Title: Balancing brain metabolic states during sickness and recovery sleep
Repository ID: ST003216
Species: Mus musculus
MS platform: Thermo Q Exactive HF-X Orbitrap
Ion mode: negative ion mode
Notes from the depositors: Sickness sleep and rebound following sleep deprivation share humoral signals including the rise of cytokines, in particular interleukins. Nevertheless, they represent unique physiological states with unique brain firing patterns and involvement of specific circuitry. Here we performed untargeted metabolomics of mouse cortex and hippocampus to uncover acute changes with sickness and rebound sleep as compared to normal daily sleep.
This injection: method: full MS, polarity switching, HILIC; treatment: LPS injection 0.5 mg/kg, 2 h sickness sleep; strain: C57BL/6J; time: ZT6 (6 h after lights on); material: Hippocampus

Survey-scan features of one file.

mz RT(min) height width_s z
143.1076 15.26 3.4e6 26 -
112.0515 15.26 2.7e6 8 -
84.0090 15.26 1.7e6 7 -
392.8767 15.26 1.5e6 209 -
87.0450 15.28 3.2e6 10 -
238.8915 15.28 2.1e6 27 -
166.9935 15.28 1.4e6 18 -
550.8302 15.28 8.4e5 109 -
374.8660 15.28 7.9e5 111 -
350.9331 15.28 3.5e5 48 -
87.0451 15.32 3.0e6 3 -
94.9902 15.34 2.6e6 8 -
214.9365 15.34 1.2e6 30 -
174.9371 15.34 8.4e5 5 -
166.9935 15.38 1.5e6 20 -
115.0399 15.38 9.1e5 11 -
94.9902 15.40 2.7e6 5 -
73.0294 15.40 2.4e6 9 -
174.9763 15.40 6.6e5 6 -
94.9805 15.41 5.0e6 11 -
121.0293 15.43 4.1e6 9 -
196.9385 15.45 1.5e6 179 -
234.9357 15.45 6.4e5 45 -
73.0294 15.47 2.2e6 8 -
101.0606 15.49 4.5e6 27 -
87.0450 15.49 3.4e6 19 -
219.1752 15.49 3.4e6 8 -
96.9695 15.49 2.7e6 24 -
94.9902 15.49 2.6e6 8 -
176.9606 15.49 1.9e6 19 -
84.0090 15.49 1.9e6 21 -
237.1243 15.49 4.3e5 199 -
134.0470 15.51 1.4e6 9 -
135.9449 15.51 3.2e5 115 -
89.0243 15.53 1.2e6 6 -
94.9901 15.55 2.5e6 6 -
93.0012 15.55 8.5e5 96 -
94.9902 15.58 2.5e6 7 -
134.0470 15.58 1.2e6 5 -
174.9623 15.58 5.4e5 11 -
